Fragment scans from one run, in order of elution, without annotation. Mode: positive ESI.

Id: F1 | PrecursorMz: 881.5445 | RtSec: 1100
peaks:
199.0947 (9)
214.1184 (8)
243.1203 (8)
271.1518 (7)
287.1469 (10)
331.1731 (9)
375.1989 (10)
419.2252 (8)
463.2518 (6)
551.3024 (9)
623.3235 (7)
723.4132 (99)
724.4174 (31)
725.4200 (10)
739.4097 (100)
740.4105 (34)
741.4117 (9)
881.5450 (12)
//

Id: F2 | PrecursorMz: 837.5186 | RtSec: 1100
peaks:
199.0937 (7)
200.1026 (9)
214.1175 (8)
243.1208 (7)
271.1524 (8)
274.1380 (6)
287.1467 (12)
331.1731 (11)
375.1999 (7)
419.2237 (7)
507.2775 (9)
579.2990 (7)
607.3293 (6)
679.3871 (85)
680.3913 (30)
695.3812 (100)
696.3848 (34)
837.5218 (7)
//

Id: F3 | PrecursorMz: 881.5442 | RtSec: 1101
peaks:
199.0945 (6)
214.1177 (6)
243.1207 (10)
271.1519 (10)
287.1465 (7)
331.1723 (10)
375.1985 (7)
419.2246 (8)
463.2522 (7)
551.3037 (7)
623.3245 (7)
723.4137 (81)
724.4175 (33)
725.4185 (7)
739.4082 (100)
740.4128 (32)
741.4141 (9)
881.5452 (10)
//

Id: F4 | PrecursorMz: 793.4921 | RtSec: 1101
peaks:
199.0943 (8)
214.1186 (7)
215.0888 (6)
230.1134 (6)
243.1205 (9)
257.1366 (6)
271.1511 (6)
287.1481 (11)
331.1727 (9)
375.1987 (9)
463.2519 (6)
535.2728 (9)
635.3615 (79)
636.3655 (21)
637.3689 (6)
651.3572 (100)
652.3589 (28)
653.3590 (6)
//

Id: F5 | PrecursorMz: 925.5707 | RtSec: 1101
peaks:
200.1021 (8)
214.1175 (8)
243.1206 (8)
271.1527 (9)
287.1469 (12)
331.1731 (7)
375.1987 (8)
419.2256 (7)
507.2773 (7)
595.3278 (8)
667.3508 (9)
767.4398 (87)
768.4440 (36)
769.4467 (8)
783.4359 (100)
784.4386 (44)
785.4423 (10)
925.5717 (9)
//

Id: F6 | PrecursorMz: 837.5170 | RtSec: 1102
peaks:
199.0941 (11)
200.1022 (7)
214.1184 (9)
243.1206 (7)
271.1514 (10)
287.1476 (12)
329.1570 (8)
331.1728 (10)
375.1989 (8)
507.2776 (8)
579.2997 (8)
679.3873 (90)
680.3904 (27)
681.3924 (7)
695.3811 (100)
696.3851 (36)
697.3881 (10)
837.5186 (9)
//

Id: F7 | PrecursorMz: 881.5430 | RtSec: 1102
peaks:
199.0945 (8)
214.1180 (7)
243.1209 (9)
271.1513 (8)
287.1468 (12)
331.1732 (8)
375.1988 (10)
419.2255 (8)
463.2528 (5)
551.3027 (7)
623.3249 (7)
723.4124 (79)
724.4163 (34)
725.4228 (7)
739.4084 (100)
740.4097 (33)
741.4141 (8)
881.5464 (7)
//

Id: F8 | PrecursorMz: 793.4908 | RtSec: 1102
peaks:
186.0874 (6)
199.0945 (10)
200.1023 (9)
243.1200 (9)
271.1526 (7)
287.1468 (13)
303.1419 (7)
331.1732 (10)
375.2004 (7)
463.2499 (10)
535.2725 (8)
635.3602 (86)
636.3649 (26)
637.3667 (7)
651.3564 (100)
652.3602 (28)
653.3635 (7)
793.4929 (8)
//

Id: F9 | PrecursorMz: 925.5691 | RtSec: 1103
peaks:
199.0941 (7)
200.1015 (7)
214.1185 (7)
230.1120 (7)
243.1197 (6)
271.1524 (10)
287.1477 (6)
331.1732 (11)
375.1987 (13)
419.2241 (9)
595.3303 (10)
767.4394 (99)
768.4435 (34)
769.4442 (8)
783.4345 (100)
784.4381 (42)
785.4388 (9)
925.5705 (9)
//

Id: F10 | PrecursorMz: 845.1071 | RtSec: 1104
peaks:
384.1940 (7)
845.1073 (100)
//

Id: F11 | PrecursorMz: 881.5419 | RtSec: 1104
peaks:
155.0670 (8)
199.0947 (8)
200.1023 (9)
214.1175 (8)
243.1216 (9)
257.1375 (7)
271.1512 (11)
287.1461 (11)
331.1720 (11)
375.2003 (10)
419.2256 (7)
623.3243 (7)
723.4124 (81)
724.4172 (32)
725.4215 (7)
739.4091 (100)
740.4117 (38)
741.4156 (9)
//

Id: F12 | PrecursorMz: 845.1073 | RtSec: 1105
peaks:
845.1071 (100)
//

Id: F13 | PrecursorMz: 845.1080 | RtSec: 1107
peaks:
845.1083 (100)
//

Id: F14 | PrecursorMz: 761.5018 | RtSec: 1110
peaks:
182.0578 (10)
240.0997 (7)
521.4564 (9)
522.4601 (3)
761.5024 (100)
//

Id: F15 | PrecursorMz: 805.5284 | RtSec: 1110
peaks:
805.5281 (100)
//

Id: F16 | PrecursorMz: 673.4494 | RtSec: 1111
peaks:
673.4493 (100)
//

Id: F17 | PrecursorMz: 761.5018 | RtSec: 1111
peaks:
182.0580 (6)
240.0999 (6)
521.4562 (5)
522.4589 (2)
761.5015 (100)
//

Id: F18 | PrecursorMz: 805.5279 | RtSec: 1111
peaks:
805.5275 (100)
//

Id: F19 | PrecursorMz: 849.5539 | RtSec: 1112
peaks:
849.5548 (100)
//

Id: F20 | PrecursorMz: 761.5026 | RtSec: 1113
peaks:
182.0579 (6)
240.1006 (6)
521.4561 (6)
522.4603 (2)
761.5017 (100)
//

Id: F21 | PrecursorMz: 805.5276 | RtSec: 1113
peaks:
805.5278 (100)
//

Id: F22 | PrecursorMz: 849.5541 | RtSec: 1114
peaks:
849.5547 (100)
//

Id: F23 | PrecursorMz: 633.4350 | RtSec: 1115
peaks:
633.3932 (4)
633.4344 (100)
//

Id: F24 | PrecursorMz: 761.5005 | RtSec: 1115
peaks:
182.0581 (10)
240.0995 (8)
521.4557 (9)
522.4609 (3)
761.5016 (100)
//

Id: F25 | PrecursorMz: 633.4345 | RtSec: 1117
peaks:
631.4274 (5)
633.4343 (100)
//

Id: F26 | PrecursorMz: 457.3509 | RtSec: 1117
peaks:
457.3505 (100)
//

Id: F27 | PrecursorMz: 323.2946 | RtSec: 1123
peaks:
183.1404 (3)
323.2953 (100)
//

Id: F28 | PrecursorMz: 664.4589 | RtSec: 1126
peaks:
353.2684 (2)
396.2165 (2)
521.4573 (8)
522.4600 (3)
662.4398 (12)
664.4553 (100)
//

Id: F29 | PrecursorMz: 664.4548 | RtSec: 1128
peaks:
396.2165 (2)
521.4570 (6)
522.4598 (3)
662.4405 (11)
664.4553 (100)
//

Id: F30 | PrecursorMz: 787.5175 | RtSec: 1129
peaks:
787.5154 (100)
//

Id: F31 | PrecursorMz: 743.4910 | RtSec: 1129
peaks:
743.4904 (100)
//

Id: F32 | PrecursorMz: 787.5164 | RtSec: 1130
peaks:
507.2767 (1)
787.5162 (100)
//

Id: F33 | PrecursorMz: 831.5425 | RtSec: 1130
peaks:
551.3053 (1)
831.5431 (100)
//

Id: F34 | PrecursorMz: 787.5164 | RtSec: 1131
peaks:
507.2769 (1)
787.5173 (100)
//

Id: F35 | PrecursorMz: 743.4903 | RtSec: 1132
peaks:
743.4899 (100)
//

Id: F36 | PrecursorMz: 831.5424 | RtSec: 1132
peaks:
551.3022 (1)
623.3226 (1)
831.5427 (100)
//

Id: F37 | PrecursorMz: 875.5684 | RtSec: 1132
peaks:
595.3283 (1)
667.3488 (1)
875.5691 (100)
//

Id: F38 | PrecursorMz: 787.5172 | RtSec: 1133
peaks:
507.2767 (1)
787.5172 (100)
//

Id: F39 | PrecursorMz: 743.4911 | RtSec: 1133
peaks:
743.4915 (100)
//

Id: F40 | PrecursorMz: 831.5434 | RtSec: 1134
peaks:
551.3029 (1)
831.5438 (100)
//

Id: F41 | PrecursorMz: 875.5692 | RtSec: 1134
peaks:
595.3293 (1)
875.5701 (100)
//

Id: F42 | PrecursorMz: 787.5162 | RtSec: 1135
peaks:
507.2767 (1)
787.5166 (100)
//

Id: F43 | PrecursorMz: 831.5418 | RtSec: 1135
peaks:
551.3030 (1)
831.5425 (100)
//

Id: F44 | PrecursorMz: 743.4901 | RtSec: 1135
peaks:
743.4904 (100)
//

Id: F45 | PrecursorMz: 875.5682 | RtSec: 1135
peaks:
595.3295 (1)
875.5690 (100)
//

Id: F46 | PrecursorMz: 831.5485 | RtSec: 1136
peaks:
551.3042 (1)
623.3245 (1)
831.5434 (100)
//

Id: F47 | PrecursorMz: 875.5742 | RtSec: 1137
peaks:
595.3295 (1)
875.5704 (100)
//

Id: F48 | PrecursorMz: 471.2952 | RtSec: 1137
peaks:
81.0700 (1)
89.0599 (2)
95.0855 (1)
133.0859 (2)
307.2647 (3)
471.2932 (100)
//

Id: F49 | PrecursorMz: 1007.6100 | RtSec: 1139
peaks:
501.2691 (11)
664.4560 (12)
749.3962 (11)
849.4823 (89)
850.4857 (38)
851.4893 (15)
865.4768 (100)
866.4818 (44)
867.4783 (13)
//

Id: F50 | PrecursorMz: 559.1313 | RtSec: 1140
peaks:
307.2644 (8)
559.1321 (100)
//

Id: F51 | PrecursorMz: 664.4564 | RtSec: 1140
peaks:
396.2154 (2)
521.4570 (5)
522.4578 (3)
662.4404 (10)
664.4548 (100)
//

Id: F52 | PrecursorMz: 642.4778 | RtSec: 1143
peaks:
104.9617 (3)
306.2398 (5)
308.2556 (66)
309.2592 (13)
339.1970 (10)
356.2233 (18)
357.2251 (4)
374.2336 (52)
375.2363 (10)
544.5054 (15)
545.5090 (6)
622.4441 (5)
623.4499 (5)
624.4616 (77)
625.4645 (31)
626.4664 (10)
640.4561 (6)
642.4716 (100)
//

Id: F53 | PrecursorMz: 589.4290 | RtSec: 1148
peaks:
334.2404 (11)
352.2524 (17)
353.2556 (6)
587.3589 (10)
587.8629 (4)
589.4277 (100)
//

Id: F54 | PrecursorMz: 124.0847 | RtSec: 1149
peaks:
83.0603 (5)
108.0449 (5)
122.0969 (28)
124.0872 (100)
//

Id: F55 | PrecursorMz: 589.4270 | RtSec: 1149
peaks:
334.2416 (17)
352.2526 (24)
353.2545 (6)
587.8590 (7)
589.4288 (100)
//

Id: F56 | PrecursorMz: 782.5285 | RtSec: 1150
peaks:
81.0695 (4)
84.0807 (12)
95.0849 (5)
120.9658 (17)
124.1117 (4)
204.0395 (37)
262.0817 (16)
307.2631 (16)
521.4560 (4)
543.4379 (12)
544.4406 (4)
641.4141 (19)
642.4185 (7)
724.4874 (100)
725.4897 (38)
726.4944 (12)
764.5186 (9)
782.5281 (6)
//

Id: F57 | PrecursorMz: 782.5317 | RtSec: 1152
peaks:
69.0699 (4)
84.0804 (9)
95.0855 (4)
120.9660 (11)
204.0398 (39)
262.0811 (16)
307.2634 (7)
543.4408 (8)
544.4446 (4)
641.4141 (19)
642.4153 (6)
684.4565 (4)
724.4893 (100)
725.4918 (43)
726.4952 (8)
764.5184 (7)
765.5214 (5)
782.5295 (6)
//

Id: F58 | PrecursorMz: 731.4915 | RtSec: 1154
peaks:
376.3193 (64)
377.3226 (18)
664.4550 (50)
665.4586 (18)
666.4615 (5)
729.4675 (6)
731.4907 (100)
//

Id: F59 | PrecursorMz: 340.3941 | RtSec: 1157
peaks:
339.2873 (37)
340.2900 (10)
340.3941 (100)
//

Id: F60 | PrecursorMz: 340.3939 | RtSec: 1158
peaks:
339.2876 (27)
340.2916 (8)
340.3942 (100)
//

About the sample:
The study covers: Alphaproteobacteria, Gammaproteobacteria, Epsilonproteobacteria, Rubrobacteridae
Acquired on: maXis
Sample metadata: material: bacterial cells; extract: acetone extract of biomass; method: C18 reversed phase, positive ESI, maXis QToF
Dataset: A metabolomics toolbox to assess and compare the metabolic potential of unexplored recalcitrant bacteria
